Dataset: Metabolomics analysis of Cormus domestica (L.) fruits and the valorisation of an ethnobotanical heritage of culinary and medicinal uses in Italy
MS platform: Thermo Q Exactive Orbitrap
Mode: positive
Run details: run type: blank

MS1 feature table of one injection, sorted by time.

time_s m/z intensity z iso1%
749 106.0403 5.0e5 - -
749 262.9922 4.6e5 - -
749 413.3228 4.3e5 - -
750 149.0198 7.8e5 - -
750 160.0453 7.3e5 - -
750 179.1036 5.5e5 - -
750 171.1487 5.2e5 - -
750 782.5661 4.5e5 - -
750 133.0396 4.8e5 - -
750 307.2241 4.5e5 - -
750 833.2411 7.5e5 - -
750 563.4639 6.7e5 - -
751 832.2394 7.5e5 - -
751 471.2709 6.4e5 - -
751 167.0670 5.8e5 - -
751 550.6277 5.7e5 - -
751 123.0414 5.0e5 - -
751 255.1490 4.5e5 - -
751 155.0315 5.7e5 - -
751 204.9412 4.7e5 - -
751 104.0704 4.4e5 - -
751 80.9477 1.5e6 - -
751 75.0996 1.4e6 - -
751 628.8581 8.9e5 - -
751 193.0829 6.6e5 - -
751 267.1199 4.9e5 - -
751 150.0083 4.8e5 - -
751 430.9131 3.2e6 - -
751 498.9005 2.1e6 - -
751 239.1613 1.9e6 - -
751 241.1405 1.4e6 - -
751 702.8625 8.2e5 - -
751 515.4429 5.5e5 - -
751 881.7556 4.8e5 - -
752 408.9184 4.7e5 - -
752 123.0551 4.7e5 - -
752 327.1774 1.0e6 - -
752 136.0354 4.9e5 - -
752 128.1431 1.0e6 - -
752 217.0467 4.4e5 - -
753 159.1569 5.5e5 - -
753 554.4618 4.6e5 - -
753 265.1788 4.3e5 - -
753 155.1066 5.3e5 - -
753 457.3492 5.2e5 - -
753 138.9892 4.7e5 - -
753 140.0316 4.6e5 - -
753 203.0588 4.4e5 - -
754 149.0231 1.7e6 - -
754 769.6308 1.2e6 1 51
754 569.5261 1.1e6 - -
754 129.9873 6.2e5 - -
754 581.5262 5.9e5 - -
754 237.0792 5.1e5 - -
754 238.9069 1.0e6 - -
754 563.4636 7.5e5 - -
754 213.1091 6.6e5 - -
754 548.4020 4.5e5 - -
755 301.0749 9.1e5 - -
755 185.0311 5.4e5 - -
755 588.5316 4.5e5 - -
755 216.9223 1.8e6 - -
755 332.0032 1.4e6 - -
755 133.0302 5.3e5 - -
755 109.1010 4.5e5 - -
755 116.9823 4.5e5 - -
756 89.1152 1.0e6 - -
756 157.0018 4.4e5 - -
756 764.8329 5.1e5 - -
756 478.3886 4.5e5 - -
757 202.9457 1.0e6 - -
757 173.0222 7.9e5 - -
757 589.4791 6.5e5 - -
757 104.0704 6.0e5 - -
757 162.9914 1.6e6 - -
757 424.8961 2.6e6 - -
757 303.8971 5.7e5 - -
757 184.0257 5.3e5 - -
757 111.0203 4.5e5 - -
758 554.8540 4.4e5 - -
758 213.1456 1.9e6 - -
758 696.8457 6.4e5 - -
758 199.0936 7.6e5 - -
758 269.1355 5.2e5 - -
758 210.9054 4.4e5 - -
759 167.0671 5.7e5 - -
759 185.0779 5.4e5 - -
759 187.0441 5.3e5 - -
759 123.0414 4.8e5 - -
759 237.1093 1.3e6 - -
759 272.9440 1.2e6 - -
759 452.8579 4.4e5 - -
760 615.4947 5.3e5 - -
760 225.1093 2.1e6 - -
760 351.2500 5.8e5 - -
760 116.9900 5.7e5 - -
760 171.1487 4.9e5 - -
760 607.5418 4.4e5 - -
760 331.2161 4.4e5 - -
761 193.0553 9.6e5 - -
761 770.8498 5.8e5 - -
761 388.3416 5.7e5 - -
761 227.9693 5.3e5 - -
761 252.9604 4.9e5 - -
761 227.0753 4.6e5 - -
761 108.9760 4.3e5 - -
761 340.9314 6.2e5 - -
761 261.1305 1.4e6 - -
761 382.8721 7.2e5 - -
761 118.0860 4.6e5 - -
761 881.7536 4.6e5 - -
761 419.3510 4.5e5 - -
762 590.5498 1.5e6 1 43
762 475.4138 1.4e6 1 35
762 621.4456 1.0e6 - -
762 473.3441 4.4e5 - -
762 560.5029 2.3e6 1 39
762 592.5290 1.1e6 - -
762 107.0489 8.8e5 - -
762 335.1249 6.2e5 - -
762 225.1456 4.7e5 - -
762 289.9251 4.5e5 - -
762 217.1042 2.3e6 - -
762 180.1355 2.3e6 - -
762 313.9563 1.8e6 - -
762 242.2838 1.6e6 - -
762 183.0624 1.4e6 - -
762 249.1570 1.3e6 - -
762 86.0962 1.2e6 - -
762 276.2294 9.6e5 - -
762 155.0315 7.5e5 - -
762 284.2944 6.6e5 - -
762 194.1147 6.4e5 - -
762 143.0701 5.7e5 - -
762 838.8362 5.2e5 - -
762 419.3147 5.1e5 - -
762 123.0915 5.0e5 - -
762 212.9352 4.6e5 - -
763 560.8709 1.2e6 - -
763 227.9544 1.1e6 - -
763 641.5107 9.8e5 1 44
763 149.0182 9.1e5 - -
763 209.0780 8.0e5 - -
763 156.9538 7.2e5 - -
763 413.3226 4.8e5 - -
763 98.9607 4.5e5 - -
763 183.0989 6.4e5 - -
763 133.0394 4.9e5 - -
763 253.1043 4.5e5 - -
763 138.0664 4.4e5 - -
764 577.4797 5.6e5 - -
764 201.0729 5.1e5 - -
764 111.0204 5.1e5 - -
764 615.4952 4.6e5 - -
764 757.6309 6.7e5 - -
764 235.9096 5.7e5 - -
764 139.0068 4.9e5 - -
764 132.1017 4.7e5 - -
764 98.9602 4.4e5 - -
765 297.1959 1.4e6 - -
765 311.2564 5.0e5 - -
765 204.9567 1.7e6 - -
765 149.0066 1.3e6 - -
765 218.9194 6.0e5 - -
766 133.9724 4.6e5 - -
766 76.0473 4.6e5 - -
766 255.1562 1.8e6 - -
766 162.9914 1.5e6 - -
766 543.5102 5.0e5 - -
766 128.0680 4.6e5 - -
767 173.0211 9.7e5 - -
767 554.8537 4.7e5 - -
767 409.2706 4.4e5 - -
767 200.1334 1.0e6 - -
767 137.0571 5.8e5 - -
767 98.9608 5.5e5 - -
767 516.8496 4.4e5 - -
767 103.1309 1.4e6 - -
767 171.0624 6.1e5 - -
768 162.9913 1.6e6 - -
768 259.0936 5.4e5 - -
768 82.9447 5.3e5 - -
768 276.9771 4.8e5 - -
768 295.1514 4.8e5 - -
768 274.9056 4.6e5 - -
769 155.0315 6.3e5 - -
769 551.4426 9.0e5 1 54
770 906.2572 4.8e5 - -
770 162.9915 1.5e6 - -
770 173.0214 9.8e5 - -
770 384.8708 4.5e5 - -
770 194.1146 5.7e5 - -
770 430.3885 4.5e5 - -
771 202.1798 5.1e5 - -
771 178.9835 4.4e5 - -
771 197.1143 7.9e5 - -
771 267.0323 7.9e5 - -
771 153.0519 7.7e5 - -
771 136.1118 6.3e5 - -
771 211.0936 1.3e6 - -
